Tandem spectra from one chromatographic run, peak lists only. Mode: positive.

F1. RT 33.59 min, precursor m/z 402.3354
```
123.1166 <167>
128.9531 <341>
136.8475 <134>
148.1168 <134>
157.7987 <157>
167.2111 <132>
206.0747 <281>
274.2169 <130>
283.2625 <999>
320.2143 <361>
366.3212 <257>
384.3315 <671>
384.9133 <131>
386.2582 <514>
```

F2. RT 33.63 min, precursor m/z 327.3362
```
95.0851 <38>
98.9841 <999>
104.9329 <46>
125.8900 <38>
128.9534 <66>
133.0853 <61>
147.1121 <35>
153.0696 <82>
164.9199 <104>
174.9920 <188>
184.8893 <65>
229.1008 <57>
233.0361 <176>
236.2352 <41>
245.1539 <39>
314.9026 <41>
```

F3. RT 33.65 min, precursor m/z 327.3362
```
174.8965 <66>
185.1953 <19>
187.1537 <14>
197.1479 <25>
213.1181 <15>
215.2138 <16>
221.1142 <19>
223.1866 <20>
227.2495 <35>
250.9594 <999>
253.1403 <74>
258.2200 <18>
261.1846 <14>
265.0557 <32>
267.0642 <79>
271.2650 <63>
281.2583 <232>
282.2068 <21>
283.0723 <34>
285.2245 <65>
295.2520 <16>
309.1636 <187>
```

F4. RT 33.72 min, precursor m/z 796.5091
```
105.0695 <43>
109.0647 <36>
145.8665 <33>
146.9816 <71>
183.1025 <47>
184.0730 <999>
206.0715 <65>
217.1217 <41>
219.7967 <34>
252.2675 <39>
264.2682 <167>
266.2838 <397>
292.2965 <42>
315.1953 <85>
315.7655 <31>
341.3016 <35>
342.1939 <37>
364.2581 <148>
470.9930 <31>
613.4803 <158>
655.4775 <39>
676.1255 <33>
```

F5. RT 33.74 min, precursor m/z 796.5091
```
184.0387 <73>
364.3265 <245>
420.4401 <61>
433.3341 <179>
503.1484 <51>
574.5370 <193>
598.5800 <102>
612.0607 <55>
613.7006 <53>
616.6554 <244>
653.6760 <67>
655.5153 <690>
673.5735 <66>
698.6144 <91>
736.1964 <125>
737.5302 <699>
753.5095 <190>
760.5240 <96>
763.6605 <66>
778.6180 <999>
779.6066 <61>
787.4855 <76>
```

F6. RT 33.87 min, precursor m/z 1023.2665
```
350.0548 <170>
600.1854 <183>
661.8107 <154>
807.9447 <165>
824.5925 <176>
877.3761 <375>
882.5135 <139>
883.4963 <244>
887.7722 <421>
902.5641 <251>
917.6143 <180>
935.4850 <999>
936.4675 <609>
937.5734 <286>
938.6300 <932>
962.9991 <151>
964.5559 <272>
979.7874 <167>
991.9303 <157>
1004.5438 <452>
1005.8990 <514>
1013.6719 <519>
```

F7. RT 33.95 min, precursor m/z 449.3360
```
189.0996 <33>
237.2212 <42>
243.1112 <34>
290.2888 <32>
295.2455 <36>
313.3571 <74>
329.2312 <98>
330.3917 <38>
335.2206 <37>
359.3714 <29>
364.8730 <35>
367.1320 <50>
386.3327 <30>
389.2186 <63>
390.7252 <41>
391.3289 <61>
403.3754 <42>
404.2430 <198>
431.4075 <999>
432.2805 <108>
433.1448 <34>
440.3243 <30>
```

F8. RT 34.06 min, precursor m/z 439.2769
```
219.1740 <125>
221.1103 <999>
439.2768 <226>
```

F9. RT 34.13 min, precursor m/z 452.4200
```
115.0318 <80>
128.9539 <153>
163.0848 <89>
174.1485 <999>
208.1719 <102>
218.1364 <80>
225.2477 <88>
420.5090 <100>
440.7694 <93>
442.8488 <93>
```

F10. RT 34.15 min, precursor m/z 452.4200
```
164.0944 <60>
171.1089 <51>
195.2136 <49>
196.8183 <61>
219.2619 <77>
222.1752 <96>
307.2351 <59>
352.2635 <79>
363.0936 <69>
367.1777 <117>
368.0799 <75>
370.3363 <50>
385.3992 <46>
389.2310 <149>
392.7735 <195>
394.2924 <110>
404.3051 <86>
407.1897 <999>
416.4344 <172>
417.3240 <84>
434.4055 <779>
435.3123 <328>
```

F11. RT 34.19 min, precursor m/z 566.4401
```
270.2379 <31>
357.3167 <64>
369.3330 <874>
392.3957 <50>
393.3909 <61>
407.0938 <31>
425.4722 <120>
430.6803 <32>
434.8795 <29>
478.2093 <28>
481.0414 <45>
503.4707 <48>
507.3314 <37>
508.5993 <55>
509.2280 <86>
521.5939 <138>
523.1619 <132>
530.2344 <40>
531.4854 <51>
534.2711 <32>
548.4501 <345>
549.4948 <999>
```

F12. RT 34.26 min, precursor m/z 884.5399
```
465.4512 <60>
472.4018 <22>
508.3751 <29>
526.5056 <39>
535.9036 <21>
600.3210 <73>
623.5446 <36>
645.7224 <21>
689.6383 <25>
699.6315 <216>
732.5758 <31>
797.6045 <999>
798.6901 <103>
799.7281 <61>
824.6261 <31>
825.5609 <57>
840.4435 <33>
841.2289 <59>
848.6268 <23>
853.6691 <21>
866.6190 <431>
884.5480 <790>
```

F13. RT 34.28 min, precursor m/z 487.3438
```
170.1000 <24>
191.0657 <14>
206.0706 <50>
208.0128 <81>
220.1336 <15>
233.2235 <12>
279.3072 <17>
280.1895 <13>
292.3356 <17>
348.2786 <323>
349.2130 <26>
386.4212 <44>
404.3035 <210>
405.2919 <19>
427.3164 <19>
431.3287 <11>
434.4488 <22>
441.4915 <30>
442.4023 <19>
469.4018 <760>
470.3814 <999>
471.3033 <140>
```

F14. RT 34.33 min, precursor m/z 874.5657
```
227.2196 <220>
388.2983 <104>
409.1589 <73>
414.5085 <73>
509.3337 <113>
563.1100 <91>
689.6158 <458>
711.4255 <100>
751.6462 <172>
755.3551 <87>
768.6818 <86>
773.4354 <81>
780.3190 <86>
787.5011 <653>
811.6682 <118>
816.6968 <118>
830.4067 <97>
831.6106 <287>
838.5309 <172>
856.5717 <999>
857.6716 <176>
865.1877 <72>
```

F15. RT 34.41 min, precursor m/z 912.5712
```
124.9371 <82>
142.9475 <36>
176.9918 <105>
198.9737 <47>
373.2122 <64>
374.2133 <55>
385.2727 <129>
509.2031 <966>
510.2059 <999>
527.2131 <425>
528.2167 <429>
561.2561 <22>
562.2640 <30>
583.2380 <50>
584.2440 <61>
838.4316 <36>
```

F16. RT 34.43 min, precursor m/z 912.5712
```
385.2312 <354>
385.9206 <13>
509.2191 <999>
510.2057 <435>
511.2946 <65>
527.2617 <35>
528.3464 <37>
825.5695 <15>
838.4808 <14>
867.5311 <44>
893.5536 <26>
894.6743 <43>
```

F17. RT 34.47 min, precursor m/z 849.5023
```
208.1906 <43>
281.2104 <42>
293.1708 <145>
309.2768 <52>
311.3091 <190>
385.2357 <999>
465.2839 <119>
521.4003 <68>
537.4277 <56>
619.6382 <52>
621.6425 <126>
664.6140 <111>
665.4270 <51>
695.6917 <154>
708.6481 <46>
757.7156 <122>
775.6970 <114>
786.7141 <42>
790.5812 <71>
793.6316 <123>
805.6165 <79>
831.6669 <958>
```

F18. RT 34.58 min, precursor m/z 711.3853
```
221.2446 <545>
227.1760 <321>
237.0768 <999>
265.3127 <366>
314.2271 <370>
341.1681 <524>
364.3559 <422>
411.4150 <365>
441.2352 <368>
530.6462 <886>
567.5786 <332>
570.4924 <485>
584.4891 <861>
590.7787 <687>
612.7072 <400>
629.7516 <830>
642.7336 <532>
650.6924 <384>
651.4161 <551>
664.2966 <396>
675.5499 <464>
693.9614 <432>
```

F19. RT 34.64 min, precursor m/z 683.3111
```
203.0043 <42>
253.0926 <30>
418.4015 <26>
429.4471 <27>
471.7705 <49>
542.3609 <46>
559.3574 <26>
562.5916 <33>
563.7058 <27>
569.7883 <26>
594.4810 <66>
601.0308 <35>
619.5822 <35>
621.4525 <36>
623.8015 <32>
637.3991 <32>
638.3261 <68>
639.3433 <51>
664.7067 <82>
665.4700 <190>
666.3347 <999>
674.7249 <45>
```

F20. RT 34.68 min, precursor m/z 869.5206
```
208.0975 <132>
385.3427 <672>
386.3754 <653>
387.2638 <622>
430.4298 <117>
483.2897 <95>
484.3152 <114>
662.5632 <136>
684.8567 <185>
697.6764 <430>
746.4584 <92>
771.9379 <174>
777.5906 <87>
782.6394 <207>
810.2173 <126>
825.4237 <113>
832.8273 <105>
833.5800 <87>
837.6118 <96>
851.0284 <399>
851.6976 <999>
852.6841 <93>
```

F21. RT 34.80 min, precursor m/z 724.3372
```
184.1401 <78>
254.8679 <68>
451.2329 <63>
481.4004 <59>
513.4995 <53>
540.9406 <98>
580.5577 <123>
583.4842 <65>
594.4698 <79>
598.2629 <69>
603.5320 <128>
623.6548 <52>
625.6008 <999>
626.5679 <232>
664.6840 <86>
665.6033 <116>
666.7578 <71>
692.2017 <110>
703.1925 <92>
705.9567 <233>
706.7104 <349>
714.8940 <66>
```

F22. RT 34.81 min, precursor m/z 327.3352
```
98.9840 <999>
103.0281 <42>
109.1031 <43>
117.9634 <42>
153.0690 <158>
164.9187 <46>
174.9915 <197>
181.2116 <40>
215.0681 <76>
223.8841 <46>
224.9783 <64>
233.0358 <180>
251.0463 <80>
```

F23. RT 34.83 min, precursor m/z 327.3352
```
123.1040 <13>
133.1064 <14>
139.1654 <29>
174.9662 <95>
177.0078 <14>
208.7928 <23>
211.1792 <12>
223.1112 <26>
231.2876 <23>
243.1644 <14>
251.0851 <999>
253.3145 <14>
255.1497 <12>
263.2408 <23>
267.0758 <97>
268.1800 <38>
281.2270 <58>
283.2348 <19>
291.3111 <36>
295.2132 <19>
299.2234 <59>
309.1734 <190>
```

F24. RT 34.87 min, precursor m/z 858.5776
```
184.0660 <136>
208.0349 <82>
341.2968 <28>
464.4466 <30>
506.4991 <32>
509.2679 <29>
524.6109 <89>
639.5883 <32>
648.6074 <41>
651.6692 <158>
660.3994 <26>
662.5851 <25>
673.6382 <737>
678.4937 <83>
760.7469 <82>
771.5414 <262>
784.6162 <30>
798.7008 <29>
799.5145 <41>
815.6117 <27>
822.6313 <232>
840.5933 <999>
```

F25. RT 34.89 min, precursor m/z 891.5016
```
386.2560 <26>
407.2936 <44>
408.3177 <100>
409.3370 <42>
487.2625 <11>
488.2363 <37>
489.2220 <12>
504.3525 <13>
505.2268 <516>
506.2218 <999>
507.2628 <668>
706.5295 <30>
740.2313 <10>
802.1036 <11>
803.6223 <32>
804.6458 <53>
872.6249 <14>
873.5991 <193>
880.0367 <11>
```

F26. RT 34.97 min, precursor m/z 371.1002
```
101.0596 <28>
111.0438 <52>
116.9677 <298>
118.9833 <22>
128.9530 <23>
129.0544 <33>
134.9779 <15>
149.0442 <18>
159.0150 <32>
161.0305 <13>
184.8554 <20>
192.8964 <19>
195.0356 <999>
266.9959 <13>
268.9500 <72>
268.9765 <15>
285.0089 <328>
299.0609 <20>
310.9960 <47>
311.2942 <43>
329.0067 <34>
355.0690 <112>
```

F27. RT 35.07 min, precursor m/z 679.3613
```
305.1652 <119>
309.2785 <120>
341.3317 <128>
349.3192 <183>
370.0183 <292>
380.2888 <167>
385.4354 <163>
431.4381 <127>
497.3242 <242>
536.3209 <125>
539.4020 <226>
581.5960 <165>
593.8337 <183>
596.1531 <175>
605.4836 <175>
621.3090 <558>
626.4753 <215>
643.6329 <132>
649.4845 <207>
660.7367 <650>
661.5593 <730>
662.4741 <999>
```

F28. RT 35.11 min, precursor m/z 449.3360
```
121.0955 <93>
123.1460 <68>
154.9902 <81>
177.1846 <71>
285.2723 <73>
291.2995 <72>
305.1955 <124>
310.6779 <195>
349.1469 <86>
361.3950 <109>
377.3658 <117>
391.0105 <246>
393.1495 <122>
395.4484 <70>
403.3419 <174>
404.1745 <172>
404.9839 <164>
407.4599 <68>
413.4517 <265>
421.3097 <88>
431.3640 <999>
433.1962 <155>
```

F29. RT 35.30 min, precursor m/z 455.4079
```
123.0889 <41>
137.1052 <34>
174.1971 <51>
223.1481 <36>
297.0566 <53>
323.3547 <148>
325.2576 <68>
326.3499 <95>
330.0716 <53>
357.2849 <49>
371.2883 <41>
396.1184 <102>
396.7256 <87>
399.2118 <54>
400.0993 <72>
410.8770 <83>
419.1001 <61>
423.3853 <38>
436.4368 <39>
437.4482 <999>
438.4188 <78>
439.3277 <57>
```

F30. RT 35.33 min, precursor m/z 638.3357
```
209.0391 <17>
502.0572 <27>
525.3361 <44>
526.2312 <21>
565.5651 <28>
581.5102 <52>
582.3817 <999>
593.4078 <11>
620.7661 <31>
621.5062 <15>
```

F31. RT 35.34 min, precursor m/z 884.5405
```
465.1801 <35>
495.4051 <20>
524.6500 <56>
543.6591 <21>
550.4934 <68>
592.0751 <27>
600.3549 <22>
624.7990 <20>
636.3240 <28>
699.5778 <194>
700.5461 <18>
743.5826 <29>
779.4452 <27>
786.4576 <35>
797.5197 <999>
798.4198 <21>
799.5261 <38>
823.6112 <19>
830.3114 <24>
848.4531 <39>
866.6875 <347>
879.7019 <17>
```

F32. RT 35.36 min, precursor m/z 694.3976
```
297.9873 <144>
353.2327 <171>
396.0466 <154>
409.3580 <126>
410.2303 <189>
411.4579 <260>
448.8485 <142>
493.5070 <232>
548.6306 <255>
551.5659 <999>
558.7677 <299>
573.0908 <460>
579.5143 <254>
610.4189 <129>
621.3507 <123>
622.7885 <117>
631.6786 <211>
634.4670 <192>
637.4832 <252>
638.4116 <336>
649.6126 <118>
677.4844 <198>
```

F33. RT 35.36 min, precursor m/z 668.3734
```
223.0514 <24>
224.0548 <18>
271.2054 <25>
272.2086 <32>
273.2119 <22>
279.1143 <42>
280.1176 <45>
281.1199 <21>
335.1763 <30>
336.1801 <50>
337.1829 <35>
434.1570 <31>
435.1590 <28>
454.1256 <40>
455.1279 <45>
509.1855 <29>
510.1880 <171>
511.1909 <268>
566.2502 <36>
567.2537 <105>
622.3137 <118>
623.3157 <999>
```

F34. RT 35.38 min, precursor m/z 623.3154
```
147.1167 <214>
148.1199 <138>
189.1634 <34>
223.0515 <42>
224.0551 <27>
239.0464 <43>
240.0498 <33>
244.9972 <191>
246.0006 <62>
247.0017 <44>
295.1087 <34>
296.1124 <38>
321.0283 <67>
322.0317 <54>
323.0334 <30>
377.0907 <82>
378.0944 <110>
379.0964 <65>
433.1532 <250>
434.1570 <554>
435.1591 <440>
623.3159 <999>
```

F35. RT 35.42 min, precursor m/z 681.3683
```
323.3582 <130>
325.2032 <100>
373.2637 <87>
395.2836 <112>
397.1060 <72>
415.1748 <68>
449.4898 <66>
493.6009 <71>
496.3888 <201>
507.5376 <86>
535.4753 <212>
583.5435 <248>
593.3505 <61>
596.1774 <56>
597.3704 <94>
608.0590 <62>
619.3550 <78>
621.3006 <558>
622.2910 <999>
646.3681 <60>
647.7029 <138>
663.5613 <363>
```

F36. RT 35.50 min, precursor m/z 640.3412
```
346.2292 <42>
354.1190 <68>
387.2096 <44>
396.4624 <24>
418.3804 <34>
433.1894 <123>
434.3181 <70>
455.5250 <23>
474.2502 <65>
499.5495 <59>
508.4625 <37>
528.1833 <51>
555.3106 <36>
577.5519 <24>
583.5652 <47>
584.3230 <62>
613.1152 <54>
623.4165 <999>
```

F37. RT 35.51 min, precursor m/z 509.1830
```
223.0258 <126>
241.0121 <15>
279.1057 <84>
297.1082 <16>
397.0589 <45>
453.1308 <999>
453.8230 <41>
509.1883 <177>
```

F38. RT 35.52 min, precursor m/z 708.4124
```
184.1693 <193>
235.0561 <100>
518.5793 <154>
588.0479 <376>
591.8331 <351>
621.3745 <197>
642.5453 <147>
649.9385 <134>
664.5289 <243>
665.2025 <159>
690.6204 <999>
691.3854 <198>
```

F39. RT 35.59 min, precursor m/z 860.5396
```
287.1185 <342>
454.3338 <158>
510.2911 <414>
644.3862 <554>
675.4264 <168>
685.5323 <665>
689.1045 <999>
773.6600 <348>
803.4795 <134>
805.5596 <516>
817.7223 <370>
826.5559 <833>
830.2894 <255>
842.6882 <359>
843.5560 <292>
852.7200 <417>
```

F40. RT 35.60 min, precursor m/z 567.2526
```
122.0739 <19>
206.0036 <25>
216.1253 <28>
217.1677 <56>
241.1770 <17>
243.0355 <19>
272.3116 <58>
273.3261 <60>
279.8599 <34>
335.6602 <50>
336.2838 <207>
337.2968 <187>
352.3069 <41>
377.2525 <79>
378.2597 <39>
379.1848 <94>
380.0999 <24>
436.4741 <52>
455.1792 <36>
510.3950 <244>
511.3591 <999>
548.5215 <47>
```

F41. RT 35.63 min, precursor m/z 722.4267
```
340.1281 <249>
430.0452 <313>
480.4255 <200>
484.0212 <107>
542.3845 <248>
582.5239 <148>
624.5591 <746>
643.1776 <343>
665.3054 <140>
666.3591 <466>
667.2655 <127>
704.5474 <215>
722.4331 <999>
```

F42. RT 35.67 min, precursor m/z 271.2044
```
156.9239 <48>
159.1216 <234>
187.0863 <33>
215.0906 <999>
```

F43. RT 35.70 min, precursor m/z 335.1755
```
193.2494 <12>
197.1874 <18>
205.0942 <32>
213.2390 <84>
215.2238 <65>
223.1285 <281>
243.1725 <221>
253.2977 <40>
261.1881 <10>
269.2638 <45>
271.2141 <493>
277.1072 <54>
279.1850 <999>
283.1918 <28>
305.1913 <105>
```

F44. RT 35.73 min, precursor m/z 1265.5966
```
643.4459 <521>
644.4139 <999>
645.4503 <697>
646.4871 <46>
863.3809 <21>
```

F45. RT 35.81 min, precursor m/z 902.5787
```
465.3482 <37>
501.3010 <34>
525.2589 <177>
574.3724 <72>
618.3166 <205>
632.5238 <26>
639.0615 <22>
641.6703 <28>
717.5938 <91>
727.4568 <24>
791.3676 <40>
815.5333 <999>
816.5677 <93>
820.7854 <44>
843.6321 <37>
844.4108 <21>
855.8044 <25>
857.6525 <73>
859.5720 <42>
885.8961 <20>
894.0675 <61>
897.9229 <20>
```

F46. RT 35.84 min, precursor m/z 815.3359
```
104.9886 <40>
124.9997 <49>
184.0728 <999>
185.0763 <137>
214.1579 <45>
289.2128 <45>
404.9565 <41>
459.3162 <44>
465.2336 <166>
565.2273 <46>
659.1877 <38>
715.4360 <46>
717.4862 <39>
748.9729 <41>
```

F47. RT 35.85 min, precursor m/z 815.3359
```
184.1331 <114>
362.1390 <151>
465.2223 <272>
474.2191 <93>
484.2088 <107>
487.0921 <130>
594.6857 <375>
630.6727 <93>
644.5312 <280>
674.5563 <132>
686.2700 <92>
694.5886 <122>
707.4796 <145>
727.4675 <105>
728.5924 <397>
743.3610 <113>
756.8610 <127>
765.3792 <147>
772.9039 <254>
776.5188 <111>
796.7930 <999>
797.5857 <403>
```

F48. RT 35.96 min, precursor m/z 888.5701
```
361.3439 <37>
373.3639 <6>
385.2919 <29>
485.3064 <136>
486.3207 <93>
487.3027 <6>
504.2221 <7>
505.3082 <21>
509.2333 <203>
510.2690 <148>
511.3240 <21>
527.2438 <14>
703.5927 <11>
801.6718 <32>
802.9325 <7>
828.4628 <10>
829.5400 <17>
843.6351 <7>
856.7863 <6>
870.6635 <26>
871.6902 <33>
888.5730 <999>
```

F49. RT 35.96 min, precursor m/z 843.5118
```
109.0768 <51>
117.9090 <60>
134.8262 <62>
141.9709 <55>
184.0726 <999>
284.2470 <64>
290.1151 <54>
297.1770 <60>
361.2711 <127>
385.2777 <110>
458.2612 <72>
509.1622 <90>
729.6141 <79>
761.8333 <62>
766.1343 <81>
777.3552 <70>
843.5074 <345>
```

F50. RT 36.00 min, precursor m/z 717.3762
```
184.1098 <326>
217.1248 <715>
378.3706 <999>
434.4554 <389>
461.1253 <431>
482.2428 <404>
533.2186 <382>
561.6420 <346>
580.8322 <311>
611.6344 <416>
614.5729 <569>
618.6157 <393>
619.6104 <339>
642.7205 <484>
659.6139 <529>
661.6804 <357>
671.4241 <358>
672.5697 <463>
673.2784 <621>
682.6403 <331>
698.6517 <838>
699.7025 <955>
```

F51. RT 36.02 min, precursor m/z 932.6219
```
621.4272 <778>
622.1183 <268>
648.7091 <267>
653.3881 <238>
685.4291 <260>
690.6344 <255>
752.6088 <511>
791.5834 <362>
796.0308 <442>
821.7748 <324>
836.5116 <326>
842.9440 <334>
845.5774 <999>
847.6425 <507>
869.1158 <250>
871.5566 <240>
872.6443 <595>
874.8182 <394>
902.6108 <410>
904.6642 <376>
915.9360 <457>
918.5166 <420>
```

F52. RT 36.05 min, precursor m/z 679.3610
```
206.2506 <259>
307.2585 <294>
339.2640 <156>
356.2477 <160>
367.2841 <333>
369.4454 <277>
375.4355 <160>
377.2324 <300>
393.1777 <144>
459.2803 <206>
479.5746 <147>
510.8549 <365>
560.5914 <426>
574.5938 <280>
581.4893 <145>
607.5660 <299>
621.6810 <154>
633.5402 <222>
636.5928 <259>
647.7868 <149>
650.1904 <517>
661.2512 <999>
```

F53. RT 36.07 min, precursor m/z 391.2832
```
111.0924 <119>
123.0644 <64>
149.1183 <427>
167.1175 <54>
259.2649 <186>
279.3488 <181>
285.3418 <250>
293.1794 <119>
298.7312 <141>
305.9790 <106>
309.1844 <158>
309.8491 <131>
335.1896 <101>
355.3523 <543>
373.3594 <999>
374.1125 <92>
389.2666 <390>
```

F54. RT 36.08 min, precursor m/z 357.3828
```
115.0741 <368>
132.8445 <291>
149.1326 <68>
199.1011 <88>
221.1064 <147>
227.1614 <285>
240.1884 <67>
245.0850 <999>
267.0441 <200>
268.0424 <143>
268.9937 <341>
270.0473 <157>
272.9327 <67>
283.2128 <206>
284.2646 <63>
296.2668 <70>
297.2479 <121>
321.2641 <111>
327.9788 <116>
329.4099 <128>
339.2513 <776>
340.2221 <456>
```

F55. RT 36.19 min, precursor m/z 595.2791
```
137.0802 <12>
239.1811 <324>
283.3134 <17>
312.3676 <16>
313.3434 <13>
322.0362 <270>
435.4356 <15>
495.4681 <13>
502.1270 <21>
522.2205 <13>
523.8101 <18>
531.5546 <14>
537.1857 <18>
539.1340 <211>
550.5408 <13>
576.4215 <67>
577.6401 <161>
578.2567 <999>
```

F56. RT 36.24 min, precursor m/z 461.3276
```
170.0780 <18>
179.0130 <18>
191.0320 <11>
205.9680 <44>
207.9929 <81>
220.1048 <17>
253.2158 <16>
266.2740 <10>
322.3009 <320>
323.1535 <14>
360.2361 <89>
378.2231 <248>
408.4080 <17>
425.3329 <12>
443.3413 <667>
444.3134 <999>
445.2626 <50>
```

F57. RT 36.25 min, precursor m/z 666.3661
```
159.0802 <11>
213.1637 <13>
215.1427 <27>
223.0514 <43>
241.1946 <11>
243.1738 <11>
271.2051 <72>
279.1140 <97>
335.1761 <106>
433.1528 <55>
453.1211 <83>
509.1846 <413>
565.2465 <136>
621.3094 <999>
```

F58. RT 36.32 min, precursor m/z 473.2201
```
233.0743 <14>
237.2630 <13>
361.1883 <13>
413.2794 <25>
417.1330 <999>
427.4016 <16>
428.2539 <27>
455.2971 <380>
456.4751 <32>
```

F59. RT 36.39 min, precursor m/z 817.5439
```
219.1437 <67>
279.1172 <28>
313.0946 <51>
463.2581 <33>
509.3163 <80>
576.3730 <763>
632.4241 <999>
634.1980 <35>
675.8611 <31>
676.8300 <78>
685.2927 <30>
687.8330 <99>
688.4683 <185>
690.4468 <27>
719.8038 <66>
730.4609 <157>
741.5688 <56>
756.6855 <33>
774.6808 <26>
785.2046 <36>
799.5969 <142>
800.6396 <101>
```

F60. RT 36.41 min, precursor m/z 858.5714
```
105.0696 <18>
108.1036 <13>
110.0210 <38>
117.0705 <19>
120.9660 <174>
149.1909 <14>
178.9137 <15>
184.0730 <278>
199.1116 <14>
207.9976 <999>
224.9157 <14>
239.2316 <14>
315.8265 <13>
443.2521 <25>
499.7026 <14>
615.6968 <15>
651.5333 <137>
673.5159 <315>
691.5212 <26>
771.4860 <68>
777.9214 <12>
777.9958 <13>
```

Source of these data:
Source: Mus musculus
MS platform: LTQ Orbitrap Velos
Preparation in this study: MPLEx chloroform/methanol extraction of homogenized cortex, lipid phase analysed by reversed-phase LC-MS/MS (C18 HSS T3 150 mm column), positive mode, LTQ Orbitrap Velos.
Study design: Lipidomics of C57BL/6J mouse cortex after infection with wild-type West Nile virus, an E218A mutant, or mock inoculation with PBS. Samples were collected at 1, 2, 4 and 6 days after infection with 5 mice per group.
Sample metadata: method: LC-MS/MS lipidomics, positive mode, C18 150 mm; extract: MPLEx chloroform/methanol, lipid phase; time: 2 days; material: brain cortex; strain: C57BL/6J; treatment: West Nile virus E218A mutant
Project: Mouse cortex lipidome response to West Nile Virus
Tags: omics, lipidomics, WNV
